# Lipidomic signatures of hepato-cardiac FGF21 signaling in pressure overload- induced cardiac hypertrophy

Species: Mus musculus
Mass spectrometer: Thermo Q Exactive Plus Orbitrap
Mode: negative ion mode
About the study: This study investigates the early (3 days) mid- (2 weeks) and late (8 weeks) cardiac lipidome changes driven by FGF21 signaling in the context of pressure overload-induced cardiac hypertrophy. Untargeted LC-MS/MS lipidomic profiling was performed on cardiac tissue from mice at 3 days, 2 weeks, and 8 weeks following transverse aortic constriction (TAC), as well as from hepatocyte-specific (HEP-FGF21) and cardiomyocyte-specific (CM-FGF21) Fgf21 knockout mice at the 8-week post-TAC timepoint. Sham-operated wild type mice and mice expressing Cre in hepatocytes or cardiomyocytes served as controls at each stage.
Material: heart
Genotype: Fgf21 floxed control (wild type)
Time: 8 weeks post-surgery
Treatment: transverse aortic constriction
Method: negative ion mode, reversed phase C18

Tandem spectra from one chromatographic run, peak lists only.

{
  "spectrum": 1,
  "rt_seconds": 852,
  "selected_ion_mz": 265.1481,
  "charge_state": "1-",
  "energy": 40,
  "msms": [
  {"mz": 96.9587, "h": 100},
  {"mz": 265.1479, "h": 81},
  {"mz": 216.9889, "h": 7},
  {"mz": 244.9848, "h": 6},
  {"mz": 178.9915, "h": 4},
  {"mz": 224.9981, "h": 4},
  {"mz": 128.9940, "h": 4},
  {"mz": 245.0060, "h": 2},
  {"mz": 88.9547, "h": 2},
  {"mz": 79.9555, "h": 2},
  {"mz": 185.0002, "h": 2},
  {"mz": 263.0788, "h": 2},
  {"mz": 74.0230, "h": 2},
  {"mz": 77.0899, "h": 2}
]
}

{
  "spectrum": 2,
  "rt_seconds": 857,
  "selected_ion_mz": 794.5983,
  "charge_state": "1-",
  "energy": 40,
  "msms": [
  {"mz": 115.9195, "h": 100},
  {"mz": 158.9745, "h": 28},
  {"mz": 93.5339, "h": 6},
  {"mz": 228.5558, "h": 6},
  {"mz": 167.3950, "h": 5},
  {"mz": 62.3724, "h": 5},
  {"mz": 64.7268, "h": 5}
]
}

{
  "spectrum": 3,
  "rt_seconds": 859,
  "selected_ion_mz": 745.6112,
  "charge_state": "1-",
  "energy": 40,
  "msms": [
  {"mz": 699.6050, "h": 100},
  {"mz": 61.9868, "h": 95},
  {"mz": 70.0289, "h": 63},
  {"mz": 576.1769, "h": 60},
  {"mz": 412.3085, "h": 54},
  {"mz": 136.9105, "h": 54},
  {"mz": 197.9601, "h": 52},
  {"mz": 102.1067, "h": 51},
  {"mz": 154.9627, "h": 48},
  {"mz": 94.1149, "h": 47}
]
}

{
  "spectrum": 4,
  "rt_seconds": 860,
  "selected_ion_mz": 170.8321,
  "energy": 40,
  "msms": [
  {"mz": 170.8323, "h": 100},
  {"mz": 61.9868, "h": 28},
  {"mz": 104.9942, "h": 18},
  {"mz": 92.9943, "h": 12},
  {"mz": 142.9912, "h": 8},
  {"mz": 120.9892, "h": 4},
  {"mz": 124.8927, "h": 4},
  {"mz": 82.9921, "h": 3},
  {"mz": 102.9989, "h": 3},
  {"mz": 70.0488, "h": 3}
]
}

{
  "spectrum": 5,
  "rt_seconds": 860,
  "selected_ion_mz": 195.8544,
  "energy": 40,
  "msms": [
  {"mz": 61.9869, "h": 100},
  {"mz": 160.8412, "h": 30},
  {"mz": 163.8889, "h": 7},
  {"mz": 195.8542, "h": 4},
  {"mz": 179.8589, "h": 2},
  {"mz": 110.9745, "h": 2},
  {"mz": 149.8574, "h": 1}
]
}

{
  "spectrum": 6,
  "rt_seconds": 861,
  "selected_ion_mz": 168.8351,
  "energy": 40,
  "msms": [
  {"mz": 168.8354, "h": 100},
  {"mz": 128.9945, "h": 26},
  {"mz": 92.9944, "h": 14},
  {"mz": 120.9895, "h": 14},
  {"mz": 149.0011, "h": 10},
  {"mz": 122.8929, "h": 9},
  {"mz": 69.9200, "h": 8},
  {"mz": 125.0960, "h": 7},
  {"mz": 115.9194, "h": 7},
  {"mz": 125.0594, "h": 5},
  {"mz": 141.0478, "h": 4},
  {"mz": 140.0432, "h": 4},
  {"mz": 67.8957, "h": 4},
  {"mz": 61.0352, "h": 4}
]
}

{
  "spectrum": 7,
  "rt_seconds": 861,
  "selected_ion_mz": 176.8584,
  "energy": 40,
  "msms": [
  {"mz": 176.8579, "h": 100},
  {"mz": 92.9943, "h": 21},
  {"mz": 159.8840, "h": 19},
  {"mz": 160.8915, "h": 10},
  {"mz": 113.0009, "h": 6},
  {"mz": 115.9192, "h": 4},
  {"mz": 128.9946, "h": 3},
  {"mz": 116.9946, "h": 3},
  {"mz": 137.0014, "h": 3},
  {"mz": 157.0086, "h": 2},
  {"mz": 156.9901, "h": 2},
  {"mz": 129.0143, "h": 2},
  {"mz": 132.0189, "h": 1}
]
}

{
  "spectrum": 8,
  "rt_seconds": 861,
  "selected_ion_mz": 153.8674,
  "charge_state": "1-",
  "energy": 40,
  "msms": [
  {"mz": 153.8676, "h": 100},
  {"mz": 121.8957, "h": 7},
  {"mz": 58.0282, "h": 3},
  {"mz": 138.0916, "h": 3},
  {"mz": 57.0327, "h": 3}
]
}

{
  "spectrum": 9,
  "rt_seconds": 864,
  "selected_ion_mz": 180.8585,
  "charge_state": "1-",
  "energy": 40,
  "msms": [
  {"mz": 180.8584, "h": 100},
  {"mz": 163.8867, "h": 9},
  {"mz": 136.9824, "h": 5},
  {"mz": 164.8941, "h": 4},
  {"mz": 79.9558, "h": 4},
  {"mz": 92.9921, "h": 4},
  {"mz": 68.9942, "h": 3},
  {"mz": 132.9896, "h": 2},
  {"mz": 140.9950, "h": 2},
  {"mz": 161.0013, "h": 2},
  {"mz": 70.0158, "h": 1},
  {"mz": 160.9839, "h": 1},
  {"mz": 143.0024, "h": 1},
  {"mz": 138.0429, "h": 1}
]
}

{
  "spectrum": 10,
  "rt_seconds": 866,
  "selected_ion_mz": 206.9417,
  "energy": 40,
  "msms": [
  {"mz": 164.8946, "h": 100},
  {"mz": 174.8601, "h": 79},
  {"mz": 160.8853, "h": 38},
  {"mz": 206.9422, "h": 15},
  {"mz": 162.9821, "h": 9},
  {"mz": 118.9919, "h": 9},
  {"mz": 116.9944, "h": 8},
  {"mz": 186.9981, "h": 7},
  {"mz": 143.0489, "h": 7},
  {"mz": 166.9920, "h": 6},
  {"mz": 92.9944, "h": 5},
  {"mz": 148.8996, "h": 4},
  {"mz": 68.9942, "h": 4},
  {"mz": 171.8815, "h": 3}
]
}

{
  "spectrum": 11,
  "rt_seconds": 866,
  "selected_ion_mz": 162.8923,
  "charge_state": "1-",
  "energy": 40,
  "msms": [
  {"mz": 162.8926, "h": 100},
  {"mz": 92.9943, "h": 8},
  {"mz": 145.8895, "h": 6},
  {"mz": 142.9913, "h": 5},
  {"mz": 116.9195, "h": 4},
  {"mz": 118.9913, "h": 2},
  {"mz": 68.9942, "h": 1},
  {"mz": 94.9924, "h": 1},
  {"mz": 135.0441, "h": 1}
]
}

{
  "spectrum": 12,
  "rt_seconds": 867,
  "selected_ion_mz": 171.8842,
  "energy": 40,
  "msms": [
  {"mz": 125.8912, "h": 100},
  {"mz": 61.9869, "h": 70},
  {"mz": 130.0861, "h": 65},
  {"mz": 58.0283, "h": 31},
  {"mz": 128.1068, "h": 22},
  {"mz": 154.0865, "h": 19},
  {"mz": 112.0752, "h": 18},
  {"mz": 171.8837, "h": 7},
  {"mz": 136.8617, "h": 2},
  {"mz": 59.0123, "h": 2},
  {"mz": 155.8871, "h": 1},
  {"mz": 108.1414, "h": 1},
  {"mz": 73.9092, "h": 1}
]
}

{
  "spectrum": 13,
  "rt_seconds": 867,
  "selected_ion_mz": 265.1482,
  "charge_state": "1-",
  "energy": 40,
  "msms": [
  {"mz": 96.9586, "h": 100},
  {"mz": 265.1481, "h": 81},
  {"mz": 216.9890, "h": 9},
  {"mz": 244.9845, "h": 6},
  {"mz": 204.9906, "h": 5},
  {"mz": 178.9911, "h": 4},
  {"mz": 176.9962, "h": 4},
  {"mz": 79.9557, "h": 4},
  {"mz": 245.0051, "h": 3},
  {"mz": 224.9969, "h": 3},
  {"mz": 57.0588, "h": 2},
  {"mz": 225.0163, "h": 2},
  {"mz": 128.9941, "h": 2},
  {"mz": 156.9897, "h": 2}
]
}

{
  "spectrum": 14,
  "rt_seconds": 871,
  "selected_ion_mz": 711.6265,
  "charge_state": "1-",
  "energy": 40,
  "msms": [
  {"mz": 61.9868, "h": 100}
]
}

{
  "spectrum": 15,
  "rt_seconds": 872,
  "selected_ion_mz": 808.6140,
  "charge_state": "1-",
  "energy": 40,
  "msms": [
  {"mz": 115.9193, "h": 100},
  {"mz": 158.9744, "h": 21},
  {"mz": 116.9271, "h": 5},
  {"mz": 99.9241, "h": 4},
  {"mz": 61.9871, "h": 4},
  {"mz": 702.7820, "h": 4},
  {"mz": 667.6008, "h": 4},
  {"mz": 692.0594, "h": 3},
  {"mz": 72.0134, "h": 3}
]
}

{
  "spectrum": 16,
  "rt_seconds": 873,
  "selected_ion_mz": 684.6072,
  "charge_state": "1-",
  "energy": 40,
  "msms": [
  {"mz": 246.7497, "h": 100},
  {"mz": 520.9967, "h": 92},
  {"mz": 360.9194, "h": 89},
  {"mz": 158.0316, "h": 81},
  {"mz": 159.0061, "h": 80},
  {"mz": 116.9694, "h": 80},
  {"mz": 105.9862, "h": 79},
  {"mz": 226.0948, "h": 74}
]
}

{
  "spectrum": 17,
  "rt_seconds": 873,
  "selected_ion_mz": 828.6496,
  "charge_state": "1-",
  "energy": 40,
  "msms": [
  {"mz": 281.2484, "h": 100},
  {"mz": 367.3600, "h": 30},
  {"mz": 828.6406, "h": 20},
  {"mz": 164.8950, "h": 16},
  {"mz": 78.9574, "h": 11},
  {"mz": 678.0971, "h": 8},
  {"mz": 823.4561, "h": 7},
  {"mz": 359.3063, "h": 7},
  {"mz": 180.8896, "h": 7},
  {"mz": 491.7638, "h": 7},
  {"mz": 155.0227, "h": 6},
  {"mz": 87.0792, "h": 6}
]
}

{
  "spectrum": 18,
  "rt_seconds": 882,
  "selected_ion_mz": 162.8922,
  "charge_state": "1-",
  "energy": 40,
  "msms": [
  {"mz": 162.8926, "h": 100},
  {"mz": 92.9944, "h": 12},
  {"mz": 116.9196, "h": 10},
  {"mz": 145.8895, "h": 7},
  {"mz": 142.9917, "h": 5},
  {"mz": 118.9910, "h": 4},
  {"mz": 68.9941, "h": 2},
  {"mz": 91.0174, "h": 2},
  {"mz": 119.0487, "h": 1},
  {"mz": 121.0393, "h": 1},
  {"mz": 61.9868, "h": 1},
  {"mz": 119.0125, "h": 1},
  {"mz": 135.0439, "h": 1},
  {"mz": 152.0090, "h": 1}
]
}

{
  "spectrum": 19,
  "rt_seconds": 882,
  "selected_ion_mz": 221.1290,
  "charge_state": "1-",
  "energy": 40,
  "msms": [
  {"mz": 61.9869, "h": 100},
  {"mz": 160.8920, "h": 96},
  {"mz": 136.0756, "h": 90},
  {"mz": 144.8968, "h": 72},
  {"mz": 176.1071, "h": 70},
  {"mz": 159.8841, "h": 48},
  {"mz": 94.0647, "h": 39},
  {"mz": 154.9918, "h": 32},
  {"mz": 221.1295, "h": 29},
  {"mz": 174.8796, "h": 24},
  {"mz": 188.8872, "h": 18},
  {"mz": 161.8929, "h": 14},
  {"mz": 145.8976, "h": 14},
  {"mz": 216.8462, "h": 13}
]
}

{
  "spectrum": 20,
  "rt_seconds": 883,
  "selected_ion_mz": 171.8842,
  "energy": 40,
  "msms": [
  {"mz": 125.8912, "h": 100},
  {"mz": 61.9868, "h": 70},
  {"mz": 130.0861, "h": 47},
  {"mz": 58.0283, "h": 22},
  {"mz": 128.1068, "h": 14},
  {"mz": 154.0864, "h": 12},
  {"mz": 112.0754, "h": 11},
  {"mz": 171.8839, "h": 6},
  {"mz": 136.8615, "h": 3},
  {"mz": 134.8644, "h": 3}
]
}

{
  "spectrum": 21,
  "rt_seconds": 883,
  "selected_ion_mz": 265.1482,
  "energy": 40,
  "msms": [
  {"mz": 96.9586, "h": 100},
  {"mz": 265.1480, "h": 64},
  {"mz": 216.9899, "h": 6},
  {"mz": 244.9850, "h": 6},
  {"mz": 176.9953, "h": 4},
  {"mz": 79.9559, "h": 3},
  {"mz": 204.9924, "h": 3},
  {"mz": 224.9971, "h": 3},
  {"mz": 74.0234, "h": 3},
  {"mz": 178.9921, "h": 3},
  {"mz": 156.9893, "h": 2},
  {"mz": 181.0069, "h": 2},
  {"mz": 142.9078, "h": 2},
  {"mz": 230.1907, "h": 2}
]
}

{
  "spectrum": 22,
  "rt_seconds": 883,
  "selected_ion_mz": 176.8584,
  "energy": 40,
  "msms": [
  {"mz": 176.8580, "h": 100},
  {"mz": 159.8840, "h": 6},
  {"mz": 92.9943, "h": 5},
  {"mz": 160.8916, "h": 3},
  {"mz": 115.9191, "h": 2},
  {"mz": 113.0004, "h": 1},
  {"mz": 69.9320, "h": 1},
  {"mz": 141.8674, "h": 1},
  {"mz": 99.9243, "h": 1}
]
}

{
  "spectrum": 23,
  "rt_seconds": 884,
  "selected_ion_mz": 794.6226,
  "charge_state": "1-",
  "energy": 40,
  "msms": [
  {"mz": 794.6251, "h": 100},
  {"mz": 219.0658, "h": 99},
  {"mz": 779.5995, "h": 74},
  {"mz": 233.0825, "h": 33},
  {"mz": 248.1060, "h": 26},
  {"mz": 204.0425, "h": 24},
  {"mz": 191.0707, "h": 20},
  {"mz": 218.0579, "h": 20},
  {"mz": 173.0598, "h": 14},
  {"mz": 137.0232, "h": 13},
  {"mz": 136.0162, "h": 11},
  {"mz": 287.1284, "h": 9},
  {"mz": 203.0347, "h": 9},
  {"mz": 116.9314, "h": 9}
]
}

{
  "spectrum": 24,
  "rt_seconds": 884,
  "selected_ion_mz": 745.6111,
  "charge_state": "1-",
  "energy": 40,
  "msms": [
  {"mz": 70.0494, "h": 100},
  {"mz": 90.9468, "h": 97},
  {"mz": 377.9474, "h": 95},
  {"mz": 348.3895, "h": 91},
  {"mz": 91.1229, "h": 81},
  {"mz": 91.0757, "h": 78}
]
}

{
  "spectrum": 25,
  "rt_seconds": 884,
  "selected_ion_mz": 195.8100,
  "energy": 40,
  "msms": [
  {"mz": 61.9868, "h": 100},
  {"mz": 160.8412, "h": 56},
  {"mz": 195.8104, "h": 23},
  {"mz": 163.8890, "h": 5},
  {"mz": 110.9745, "h": 3},
  {"mz": 179.8587, "h": 2},
  {"mz": 149.8580, "h": 2},
  {"mz": 160.8855, "h": 1},
  {"mz": 69.9394, "h": 1},
  {"mz": 158.8463, "h": 1},
  {"mz": 136.0398, "h": 1}
]
}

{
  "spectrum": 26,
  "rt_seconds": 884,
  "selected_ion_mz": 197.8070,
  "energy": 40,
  "msms": [
  {"mz": 61.9868, "h": 100},
  {"mz": 162.8382, "h": 28},
  {"mz": 197.8075, "h": 14},
  {"mz": 160.8412, "h": 9},
  {"mz": 119.9222, "h": 2},
  {"mz": 151.9125, "h": 2},
  {"mz": 89.9244, "h": 1}
]
}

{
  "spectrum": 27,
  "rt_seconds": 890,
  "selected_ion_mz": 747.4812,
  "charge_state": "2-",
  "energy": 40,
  "msms": [
  {"mz": 279.2329, "h": 100},
  {"mz": 415.2259, "h": 21},
  {"mz": 152.9947, "h": 18},
  {"mz": 327.2340, "h": 11},
  {"mz": 423.3271, "h": 9},
  {"mz": 280.2369, "h": 9},
  {"mz": 283.2411, "h": 4},
  {"mz": 337.2169, "h": 3},
  {"mz": 335.2116, "h": 3},
  {"mz": 488.2303, "h": 3},
  {"mz": 180.8108, "h": 2},
  {"mz": 142.6259, "h": 2},
  {"mz": 127.6229, "h": 2}
]
}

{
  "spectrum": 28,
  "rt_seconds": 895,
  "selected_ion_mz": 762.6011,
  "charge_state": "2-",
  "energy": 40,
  "msms": [
  {"mz": 987.6886, "h": 100},
  {"mz": 551.0134, "h": 86},
  {"mz": 798.3417, "h": 78},
  {"mz": 309.5818, "h": 65},
  {"mz": 226.2078, "h": 65},
  {"mz": 207.6137, "h": 64}
]
}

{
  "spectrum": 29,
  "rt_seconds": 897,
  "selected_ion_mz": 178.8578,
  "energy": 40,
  "msms": [
  {"mz": 178.8577, "h": 100},
  {"mz": 161.8847, "h": 13},
  {"mz": 162.8925, "h": 8},
  {"mz": 92.9943, "h": 2},
  {"mz": 130.9915, "h": 2},
  {"mz": 134.9869, "h": 1},
  {"mz": 159.0048, "h": 1},
  {"mz": 90.9971, "h": 1},
  {"mz": 116.9195, "h": 1},
  {"mz": 138.9988, "h": 1}
]
}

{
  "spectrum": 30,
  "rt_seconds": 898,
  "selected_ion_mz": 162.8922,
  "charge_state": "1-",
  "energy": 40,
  "msms": [
  {"mz": 162.8926, "h": 100},
  {"mz": 92.9943, "h": 12},
  {"mz": 142.9914, "h": 6},
  {"mz": 145.8897, "h": 5},
  {"mz": 116.9193, "h": 3},
  {"mz": 68.9942, "h": 2},
  {"mz": 118.9917, "h": 2},
  {"mz": 94.9924, "h": 1},
  {"mz": 91.0175, "h": 1},
  {"mz": 119.0489, "h": 1},
  {"mz": 79.9560, "h": 1},
  {"mz": 114.9992, "h": 1},
  {"mz": 120.8833, "h": 1},
  {"mz": 121.0396, "h": 1}
]
}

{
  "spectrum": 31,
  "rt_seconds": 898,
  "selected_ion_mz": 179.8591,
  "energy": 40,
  "msms": [
  {"mz": 179.8584, "h": 100},
  {"mz": 135.0547, "h": 3}
]
}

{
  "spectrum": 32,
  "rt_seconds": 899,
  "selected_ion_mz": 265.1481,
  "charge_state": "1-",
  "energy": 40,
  "msms": [
  {"mz": 96.9586, "h": 100},
  {"mz": 265.1479, "h": 81},
  {"mz": 216.9890, "h": 7},
  {"mz": 244.9844, "h": 6},
  {"mz": 224.9963, "h": 4},
  {"mz": 204.9912, "h": 3},
  {"mz": 178.9912, "h": 3},
  {"mz": 176.9962, "h": 3},
  {"mz": 128.9940, "h": 2},
  {"mz": 245.0050, "h": 2},
  {"mz": 161.0012, "h": 2},
  {"mz": 79.9559, "h": 2},
  {"mz": 156.9889, "h": 2},
  {"mz": 205.0089, "h": 2}
]
}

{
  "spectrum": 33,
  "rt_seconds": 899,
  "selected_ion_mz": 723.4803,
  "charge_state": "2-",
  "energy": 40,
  "msms": [
  {"mz": 279.2326, "h": 100},
  {"mz": 152.9948, "h": 16},
  {"mz": 415.2260, "h": 15},
  {"mz": 280.2357, "h": 8},
  {"mz": 283.2638, "h": 3},
  {"mz": 1167.7120, "h": 3},
  {"mz": 416.2302, "h": 2},
  {"mz": 1168.7286, "h": 1},
  {"mz": 751.4935, "h": 1},
  {"mz": 419.2577, "h": 1},
  {"mz": 461.2488, "h": 1},
  {"mz": 592.3577, "h": 1}
]
}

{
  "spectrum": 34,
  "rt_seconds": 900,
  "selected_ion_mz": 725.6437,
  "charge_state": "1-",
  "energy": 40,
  "msms": [
  {"mz": 279.2335, "h": 100},
  {"mz": 280.2356, "h": 71},
  {"mz": 700.7559, "h": 45},
  {"mz": 441.4471, "h": 40},
  {"mz": 152.9952, "h": 39},
  {"mz": 79.0125, "h": 35},
  {"mz": 80.0201, "h": 32}
]
}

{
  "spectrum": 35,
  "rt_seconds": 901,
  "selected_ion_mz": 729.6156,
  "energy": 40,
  "msms": [
  {"mz": 684.0828, "h": 100},
  {"mz": 435.9208, "h": 97},
  {"mz": 301.3409, "h": 94},
  {"mz": 194.2352, "h": 89},
  {"mz": 125.0677, "h": 76},
  {"mz": 99.0199, "h": 75}
]
}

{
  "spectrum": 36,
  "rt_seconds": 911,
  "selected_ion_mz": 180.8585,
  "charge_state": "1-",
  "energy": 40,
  "msms": [
  {"mz": 180.8583, "h": 100},
  {"mz": 163.8866, "h": 4},
  {"mz": 79.9559, "h": 2},
  {"mz": 164.8943, "h": 2},
  {"mz": 68.9941, "h": 1},
  {"mz": 161.0011, "h": 1},
  {"mz": 136.9824, "h": 1},
  {"mz": 132.9895, "h": 1},
  {"mz": 92.9925, "h": 1},
  {"mz": 115.9195, "h": 1}
]
}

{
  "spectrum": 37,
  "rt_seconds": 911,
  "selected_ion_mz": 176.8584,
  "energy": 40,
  "msms": [
  {"mz": 176.8580, "h": 100},
  {"mz": 159.8839, "h": 10},
  {"mz": 92.9943, "h": 8},
  {"mz": 160.8918, "h": 6},
  {"mz": 113.0006, "h": 2},
  {"mz": 115.9190, "h": 2},
  {"mz": 128.9945, "h": 2},
  {"mz": 137.0012, "h": 1},
  {"mz": 156.9893, "h": 1},
  {"mz": 157.0086, "h": 1},
  {"mz": 89.0017, "h": 1},
  {"mz": 86.9803, "h": 1},
  {"mz": 77.9240, "h": 1}
]
}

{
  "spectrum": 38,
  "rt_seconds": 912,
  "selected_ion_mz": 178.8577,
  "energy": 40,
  "msms": [
  {"mz": 178.8577, "h": 100},
  {"mz": 161.8846, "h": 13},
  {"mz": 162.8926, "h": 8},
  {"mz": 92.9944, "h": 3},
  {"mz": 130.9917, "h": 2},
  {"mz": 134.9867, "h": 1},
  {"mz": 159.0053, "h": 1},
  {"mz": 158.9862, "h": 1},
  {"mz": 90.9966, "h": 1},
  {"mz": 151.0757, "h": 1},
  {"mz": 145.8900, "h": 1},
  {"mz": 138.9996, "h": 1},
  {"mz": 121.0280, "h": 1}
]
}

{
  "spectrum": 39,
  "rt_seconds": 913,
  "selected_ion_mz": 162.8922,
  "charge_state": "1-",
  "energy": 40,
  "msms": [
  {"mz": 162.8926, "h": 100},
  {"mz": 92.9943, "h": 12},
  {"mz": 145.8897, "h": 6},
  {"mz": 142.9918, "h": 5},
  {"mz": 116.9195, "h": 4},
  {"mz": 118.9914, "h": 2},
  {"mz": 68.9942, "h": 1},
  {"mz": 94.9925, "h": 1},
  {"mz": 121.0396, "h": 1},
  {"mz": 135.0443, "h": 1},
  {"mz": 91.0176, "h": 1},
  {"mz": 143.0096, "h": 1},
  {"mz": 119.0491, "h": 1},
  {"mz": 79.9558, "h": 1}
]
}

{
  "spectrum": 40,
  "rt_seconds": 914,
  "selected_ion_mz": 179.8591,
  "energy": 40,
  "msms": [
  {"mz": 179.8585, "h": 100},
  {"mz": 135.0554, "h": 1},
  {"mz": 136.0762, "h": 1},
  {"mz": 171.8187, "h": 1}
]
}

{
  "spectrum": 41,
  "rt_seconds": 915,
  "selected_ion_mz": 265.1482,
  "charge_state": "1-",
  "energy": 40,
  "msms": [
  {"mz": 96.9586, "h": 100},
  {"mz": 265.1480, "h": 89},
  {"mz": 216.9888, "h": 8},
  {"mz": 244.9838, "h": 7},
  {"mz": 178.9911, "h": 5},
  {"mz": 245.0055, "h": 4},
  {"mz": 128.9944, "h": 3},
  {"mz": 176.9963, "h": 3},
  {"mz": 204.9913, "h": 3},
  {"mz": 79.9556, "h": 3},
  {"mz": 116.9942, "h": 2},
  {"mz": 156.9896, "h": 2},
  {"mz": 224.9963, "h": 2},
  {"mz": 184.9999, "h": 2}
]
}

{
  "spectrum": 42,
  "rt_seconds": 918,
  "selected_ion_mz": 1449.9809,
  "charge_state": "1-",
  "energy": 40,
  "msms": [
  {"mz": 279.2326, "h": 100},
  {"mz": 1449.9821, "h": 91},
  {"mz": 152.9947, "h": 47},
  {"mz": 695.4674, "h": 41},
  {"mz": 697.4830, "h": 41},
  {"mz": 415.2265, "h": 35},
  {"mz": 281.2484, "h": 21},
  {"mz": 433.2360, "h": 10},
  {"mz": 417.2427, "h": 5},
  {"mz": 833.4748, "h": 5},
  {"mz": 831.4600, "h": 4},
  {"mz": 753.5095, "h": 4},
  {"mz": 751.4938, "h": 4},
  {"mz": 280.2361, "h": 2}
]
}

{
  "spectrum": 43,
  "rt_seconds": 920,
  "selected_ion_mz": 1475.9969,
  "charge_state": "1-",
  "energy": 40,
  "msms": [
  {"mz": 279.2327, "h": 100},
  {"mz": 1475.9973, "h": 86},
  {"mz": 152.9947, "h": 48},
  {"mz": 723.4991, "h": 40},
  {"mz": 695.4675, "h": 35},
  {"mz": 415.2266, "h": 33},
  {"mz": 307.2645, "h": 19},
  {"mz": 433.2369, "h": 9},
  {"mz": 831.4638, "h": 4},
  {"mz": 443.2571, "h": 4},
  {"mz": 779.5266, "h": 4},
  {"mz": 859.4854, "h": 4},
  {"mz": 721.4865, "h": 3},
  {"mz": 751.4922, "h": 3}
]
}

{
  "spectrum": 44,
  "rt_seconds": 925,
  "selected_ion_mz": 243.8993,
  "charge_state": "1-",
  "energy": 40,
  "msms": [
  {"mz": 61.9868, "h": 100},
  {"mz": 197.9059, "h": 21},
  {"mz": 243.8998, "h": 19},
  {"mz": 159.8929, "h": 6},
  {"mz": 115.9193, "h": 2},
  {"mz": 151.9124, "h": 2},
  {"mz": 119.9224, "h": 2}
]
}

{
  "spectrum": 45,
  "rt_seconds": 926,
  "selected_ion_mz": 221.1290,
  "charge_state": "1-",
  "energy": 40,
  "msms": [
  {"mz": 160.8919, "h": 100},
  {"mz": 144.8966, "h": 81},
  {"mz": 176.1073, "h": 58},
  {"mz": 136.0755, "h": 58},
  {"mz": 159.8838, "h": 41},
  {"mz": 94.0648, "h": 39},
  {"mz": 221.1294, "h": 36},
  {"mz": 61.9869, "h": 32},
  {"mz": 154.9913, "h": 28},
  {"mz": 188.8866, "h": 25},
  {"mz": 161.8933, "h": 16},
  {"mz": 177.0343, "h": 10},
  {"mz": 145.8973, "h": 10},
  {"mz": 174.8787, "h": 9}
]
}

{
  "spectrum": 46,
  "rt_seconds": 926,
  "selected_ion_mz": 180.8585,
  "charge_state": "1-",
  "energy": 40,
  "msms": [
  {"mz": 180.8583, "h": 100},
  {"mz": 163.8868, "h": 3},
  {"mz": 79.9559, "h": 2},
  {"mz": 164.8941, "h": 2},
  {"mz": 132.9893, "h": 1},
  {"mz": 68.9941, "h": 1},
  {"mz": 136.9823, "h": 1},
  {"mz": 160.9843, "h": 1},
  {"mz": 92.9927, "h": 1},
  {"mz": 140.9947, "h": 1},
  {"mz": 161.0014, "h": 1}
]
}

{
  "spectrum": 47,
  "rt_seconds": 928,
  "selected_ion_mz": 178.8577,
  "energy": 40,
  "msms": [
  {"mz": 178.8577, "h": 100},
  {"mz": 161.8847, "h": 16},
  {"mz": 162.8925, "h": 8},
  {"mz": 92.9943, "h": 2},
  {"mz": 130.9913, "h": 2},
  {"mz": 116.9195, "h": 1},
  {"mz": 90.9968, "h": 1},
  {"mz": 159.0057, "h": 1},
  {"mz": 111.0037, "h": 1},
  {"mz": 134.9871, "h": 1},
  {"mz": 138.9984, "h": 1},
  {"mz": 151.0748, "h": 1},
  {"mz": 69.9002, "h": 1},
  {"mz": 135.0553, "h": 1}
]
}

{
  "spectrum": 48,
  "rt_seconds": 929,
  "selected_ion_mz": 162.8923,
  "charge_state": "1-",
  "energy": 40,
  "msms": [
  {"mz": 162.8926, "h": 100},
  {"mz": 92.9943, "h": 11},
  {"mz": 145.8897, "h": 6},
  {"mz": 142.9916, "h": 5},
  {"mz": 116.9194, "h": 4},
  {"mz": 118.9915, "h": 2},
  {"mz": 68.9942, "h": 1},
  {"mz": 121.0397, "h": 1},
  {"mz": 61.9870, "h": 1},
  {"mz": 91.0177, "h": 1},
  {"mz": 94.9926, "h": 1},
  {"mz": 114.9986, "h": 1},
  {"mz": 159.1628, "h": 1},
  {"mz": 64.9544, "h": 1}
]
}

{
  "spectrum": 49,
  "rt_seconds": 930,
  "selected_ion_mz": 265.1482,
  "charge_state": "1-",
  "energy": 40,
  "msms": [
  {"mz": 96.9586, "h": 100},
  {"mz": 265.1480, "h": 68},
  {"mz": 216.9900, "h": 7},
  {"mz": 244.9848, "h": 5},
  {"mz": 178.9915, "h": 4},
  {"mz": 204.9908, "h": 3},
  {"mz": 79.9556, "h": 3},
  {"mz": 224.9974, "h": 2},
  {"mz": 68.9940, "h": 2},
  {"mz": 128.9946, "h": 2},
  {"mz": 245.0062, "h": 2},
  {"mz": 116.9944, "h": 2},
  {"mz": 184.9852, "h": 2},
  {"mz": 176.9962, "h": 2}
]
}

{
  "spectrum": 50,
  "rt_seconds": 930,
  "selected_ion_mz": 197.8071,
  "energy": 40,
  "msms": [
  {"mz": 61.9868, "h": 100},
  {"mz": 162.8382, "h": 77},
  {"mz": 197.8074, "h": 33},
  {"mz": 160.8410, "h": 24},
  {"mz": 119.9221, "h": 2},
  {"mz": 99.9243, "h": 2},
  {"mz": 171.0556, "h": 2},
  {"mz": 152.9065, "h": 1},
  {"mz": 149.0280, "h": 1},
  {"mz": 53.9891, "h": 1}
]
}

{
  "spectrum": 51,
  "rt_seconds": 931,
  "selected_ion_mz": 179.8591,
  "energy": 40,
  "msms": [
  {"mz": 179.8584, "h": 100},
  {"mz": 69.9935, "h": 1},
  {"mz": 135.0551, "h": 1}
]
}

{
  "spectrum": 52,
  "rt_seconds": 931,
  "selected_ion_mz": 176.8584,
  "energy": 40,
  "msms": [
  {"mz": 176.8579, "h": 100},
  {"mz": 159.8841, "h": 17},
  {"mz": 92.9942, "h": 14},
  {"mz": 160.8917, "h": 9},
  {"mz": 115.9195, "h": 3},
  {"mz": 113.0007, "h": 3},
  {"mz": 128.9946, "h": 2},
  {"mz": 116.9945, "h": 1},
  {"mz": 137.0019, "h": 1},
  {"mz": 144.8894, "h": 1},
  {"mz": 129.0131, "h": 1},
  {"mz": 133.0651, "h": 1},
  {"mz": 96.8700, "h": 1},
  {"mz": 169.0399, "h": 1}
]
}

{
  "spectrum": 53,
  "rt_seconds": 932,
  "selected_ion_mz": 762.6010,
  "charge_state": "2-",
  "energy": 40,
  "msms": [
  {"mz": 163.1897, "h": 100},
  {"mz": 408.3015, "h": 99},
  {"mz": 151.5241, "h": 97},
  {"mz": 226.2605, "h": 95},
  {"mz": 351.7920, "h": 95},
  {"mz": 199.2642, "h": 92},
  {"mz": 361.4434, "h": 92},
  {"mz": 144.7994, "h": 82}
]
}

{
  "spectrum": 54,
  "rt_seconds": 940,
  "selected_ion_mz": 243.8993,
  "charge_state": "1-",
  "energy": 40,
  "msms": [
  {"mz": 61.9868, "h": 100},
  {"mz": 197.9058, "h": 20},
  {"mz": 243.8997, "h": 18},
  {"mz": 159.8929, "h": 3},
  {"mz": 151.9124, "h": 3},
  {"mz": 119.9223, "h": 2},
  {"mz": 115.9193, "h": 2}
]
}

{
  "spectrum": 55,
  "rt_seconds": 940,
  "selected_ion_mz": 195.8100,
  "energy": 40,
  "msms": [
  {"mz": 160.8411, "h": 100},
  {"mz": 61.9868, "h": 74},
  {"mz": 195.8103, "h": 32},
  {"mz": 163.8884, "h": 5},
  {"mz": 158.8459, "h": 2},
  {"mz": 179.8582, "h": 2},
  {"mz": 149.8573, "h": 2}
]
}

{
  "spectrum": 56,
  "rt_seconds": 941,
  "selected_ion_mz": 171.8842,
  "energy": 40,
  "msms": [
  {"mz": 125.8912, "h": 100},
  {"mz": 130.0861, "h": 92},
  {"mz": 61.9868, "h": 67},
  {"mz": 58.0283, "h": 41},
  {"mz": 128.1069, "h": 29},
  {"mz": 154.0862, "h": 25},
  {"mz": 112.0755, "h": 24},
  {"mz": 171.8837, "h": 7},
  {"mz": 136.8616, "h": 6},
  {"mz": 134.8643, "h": 5},
  {"mz": 59.0124, "h": 2},
  {"mz": 126.0905, "h": 2},
  {"mz": 139.8912, "h": 1},
  {"mz": 136.8905, "h": 1}
]
}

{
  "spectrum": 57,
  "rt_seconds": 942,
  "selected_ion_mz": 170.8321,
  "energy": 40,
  "msms": [
  {"mz": 170.8323, "h": 100},
  {"mz": 61.9868, "h": 28},
  {"mz": 104.9945, "h": 24},
  {"mz": 92.9943, "h": 18},
  {"mz": 142.9915, "h": 16},
  {"mz": 102.9985, "h": 7},
  {"mz": 120.9892, "h": 6},
  {"mz": 70.0301, "h": 5},
  {"mz": 150.9995, "h": 4},
  {"mz": 130.9935, "h": 4},
  {"mz": 82.9922, "h": 4},
  {"mz": 124.8922, "h": 3},
  {"mz": 57.9234, "h": 3},
  {"mz": 127.0753, "h": 3}
]
}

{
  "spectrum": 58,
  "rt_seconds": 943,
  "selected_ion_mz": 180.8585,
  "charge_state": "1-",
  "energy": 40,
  "msms": [
  {"mz": 180.8583, "h": 100},
  {"mz": 79.9557, "h": 2},
  {"mz": 163.8868, "h": 2},
  {"mz": 136.9824, "h": 1},
  {"mz": 164.8947, "h": 1},
  {"mz": 140.9949, "h": 1},
  {"mz": 161.0014, "h": 1},
  {"mz": 68.9942, "h": 1},
  {"mz": 160.9845, "h": 1},
  {"mz": 92.9923, "h": 1},
  {"mz": 132.9891, "h": 1}
]
}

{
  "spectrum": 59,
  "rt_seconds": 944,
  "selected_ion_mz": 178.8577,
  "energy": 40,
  "msms": [
  {"mz": 178.8577, "h": 100},
  {"mz": 161.8849, "h": 7},
  {"mz": 162.8925, "h": 4},
  {"mz": 92.9944, "h": 2},
  {"mz": 116.9194, "h": 2},
  {"mz": 130.9916, "h": 1},
  {"mz": 159.0048, "h": 1},
  {"mz": 134.9868, "h": 1},
  {"mz": 158.9874, "h": 1},
  {"mz": 143.8637, "h": 1},
  {"mz": 90.9964, "h": 1},
  {"mz": 138.9990, "h": 1}
]
}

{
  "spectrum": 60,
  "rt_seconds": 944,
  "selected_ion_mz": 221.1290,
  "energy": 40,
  "msms": [
  {"mz": 160.8921, "h": 100},
  {"mz": 61.9868, "h": 86},
  {"mz": 176.1071, "h": 80},
  {"mz": 136.0755, "h": 80},
  {"mz": 144.8966, "h": 74},
  {"mz": 94.0647, "h": 49},
  {"mz": 221.1298, "h": 43},
  {"mz": 154.9915, "h": 37},
  {"mz": 159.8837, "h": 36},
  {"mz": 174.8792, "h": 23},
  {"mz": 188.8870, "h": 16},
  {"mz": 177.0332, "h": 15},
  {"mz": 161.8931, "h": 13},
  {"mz": 89.0539, "h": 12}
]
}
